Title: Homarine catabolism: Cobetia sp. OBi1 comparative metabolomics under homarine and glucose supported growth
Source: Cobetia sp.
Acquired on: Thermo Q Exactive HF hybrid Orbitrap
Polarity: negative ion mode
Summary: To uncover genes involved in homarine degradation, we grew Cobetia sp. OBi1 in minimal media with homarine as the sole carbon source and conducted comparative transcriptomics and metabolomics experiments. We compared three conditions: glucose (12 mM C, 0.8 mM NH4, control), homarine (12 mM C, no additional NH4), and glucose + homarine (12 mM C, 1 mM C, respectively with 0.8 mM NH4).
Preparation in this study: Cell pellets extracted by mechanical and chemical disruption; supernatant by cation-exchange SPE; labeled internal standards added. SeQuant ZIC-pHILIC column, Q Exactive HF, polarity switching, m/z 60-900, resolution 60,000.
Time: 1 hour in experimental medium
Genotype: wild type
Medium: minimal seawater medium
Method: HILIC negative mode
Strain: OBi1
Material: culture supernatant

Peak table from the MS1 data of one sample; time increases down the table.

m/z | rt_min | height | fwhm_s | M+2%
198.022 | 0.07 | 4.0e5 | 4 | -
148.112 | 0.07 | 3.4e5 | 15 | -
224.038 | 0.07 | 3.3e5 | 8 | -
135.035 | 0.07 | 2.2e5 | 10 | -
87.008 | 0.08 | 5.0e5 | 6 | -
88.003 | 0.08 | 4.8e5 | 6 | -
71.013 | 0.08 | 3.3e5 | 17 | -
212.018 | 0.08 | 3.0e5 | 17 | -
101.023 | 0.08 | 2.4e5 | 19 | -
99.008 | 0.08 | 2.0e5 | 5 | -
159.067 | 0.10 | 5.2e5 | 3 | -
82.029 | 0.10 | 5.1e5 | 5 | -
187.062 | 0.10 | 4.6e5 | 5 | -
144.056 | 0.10 | 3.8e5 | 5 | -
177.078 | 0.10 | 3.4e5 | 5 | -
89.013 | 0.10 | 3.3e5 | 4 | -
110.060 | 0.10 | 3.0e5 | 4 | -
138.066 | 0.10 | 2.9e5 | 5 | -
122.024 | 0.10 | 2.6e5 | 5 | -
121.028 | 0.10 | 2.6e5 | 11 | -
134.894 | 0.10 | 2.2e5 | 10 | -
96.056 | 0.10 | 2.1e5 | 9 | -
99.925 | 0.10 | 2.0e5 | 6 | -
135.056 | 0.10 | 1.8e5 | 5 | -
124.007 | 0.10 | 8.7e4 | 6 | -
138.019 | 0.11 | 2.4e5 | 26 | -
63.991 | 0.11 | 2.1e5 | 11 | -
61.000 | 0.13 | 2.9e5 | 5 | -
62.984 | 0.13 | 1.2e5 | 5 | -
99.055 | 0.13 | 1.1e5 | 7 | -
129.091 | 0.14 | 1.7e5 | 18 | -
129.055 | 0.14 | 9.2e4 | 13 | -
322.069 | 0.16 | 2.1e5 | 12 | -
212.132 | 0.16 | 1.9e5 | 25 | -
87.044 | 0.19 | 3.3e5 | 54 | -
91.021 | 0.19 | 2.6e5 | 40 | -
337.331 | 0.21 | 9.3e4 | 7 | -
250.145 | 0.22 | 1.7e5 | 15 | -
128.034 | 0.22 | 1.3e5 | 42 | -
198.022 | 0.24 | 1.1e5 | 21 | -
101.060 | 0.25 | 2.4e5 | 63 | -
61.998 | 0.25 | 2.0e5 | 7 | -
215.082 | 0.25 | 1.1e5 | 16 | -
283.630 | 0.27 | 9.0e4 | 11 | -
162.067 | 0.28 | 1.4e5 | 8 | -
112.039 | 0.28 | 7.8e4 | 7 | -
117.091 | 0.30 | 2.1e5 | 26 | -
157.011 | 0.30 | 1.5e5 | 15 | -
326.188 | 0.30 | 1.2e5 | 9 | -
113.023 | 0.30 | 7.2e4 | 13 | -
227.057 | 0.31 | 1.3e5 | 7 | -
167.057 | 0.31 | 1.1e5 | 82 | -
121.051 | 0.33 | 4.7e5 | 8 | -
68.013 | 0.33 | 4.7e5 | 13 | -
134.035 | 0.33 | 4.4e5 | 6 | -
133.051 | 0.33 | 4.2e5 | 6 | -
110.035 | 0.33 | 4.1e5 | 5 | -
136.051 | 0.33 | 4.1e5 | 4 | -
81.045 | 0.33 | 4.0e5 | 9 | -
163.062 | 0.33 | 3.7e5 | 8 | -
150.066 | 0.33 | 3.7e5 | 9 | -
95.024 | 0.33 | 3.6e5 | 4 | -
130.040 | 0.33 | 3.5e5 | 9 | -
186.078 | 0.33 | 3.5e5 | 8 | -
123.055 | 0.33 | 3.5e5 | 9 | -
124.051 | 0.33 | 3.4e5 | 4 | -
147.067 | 0.33 | 3.3e5 | 6 | -
111.055 | 0.33 | 3.3e5 | 7 | -
148.051 | 0.33 | 3.2e5 | 6 | -
122.035 | 0.33 | 3.2e5 | 7 | -
118.040 | 0.33 | 3.0e5 | 8 | -
138.066 | 0.33 | 2.7e5 | 7 | -
107.024 | 0.33 | 2.6e5 | 7 | -
65.997 | 0.33 | 2.3e5 | 13 | -
97.040 | 0.33 | 2.3e5 | 6 | -
265.157 | 0.33 | 7.3e4 | 9 | -
227.290 | 0.35 | 1.2e5 | 6 | -
63.961 | 0.36 | 8.4e4 | 17 | -
272.884 | 0.38 | 2.2e5 | 45 | -
61.998 | 0.39 | 1.9e5 | 24 | -
185.010 | 0.39 | 9.9e4 | 6 | -
61.017 | 0.41 | 1.1e5 | 22 | -
292.192 | 0.41 | 9.7e4 | 37 | -
123.008 | 0.42 | 7.9e4 | 30 | -
111.019 | 0.44 | 9.5e4 | 22 | -
224.038 | 0.44 | 8.9e4 | 12 | -
283.630 | 0.44 | 8.7e4 | 14 | -
238.089 | 0.44 | 8.3e4 | 21 | -
172.007 | 0.44 | 7.8e4 | 16 | -
118.926 | 0.44 | 7.3e4 | 15 | -
109.941 | 0.47 | 1.7e5 | 49 | -
115.039 | 0.49 | 1.7e5 | 22 | -
227.279 | 0.49 | 1.3e5 | 6 | -
130.040 | 0.54 | 3.3e5 | 5 | -
159.067 | 0.54 | 2.0e5 | 6 | -
189.078 | 0.54 | 1.6e5 | 10 | -
275.048 | 0.54 | 8.6e4 | 17 | -
173.083 | 0.54 | 8.4e4 | 10 | -
195.906 | 0.55 | 1.2e5 | 22 | -
136.948 | 0.55 | 6.8e4 | 10 | -
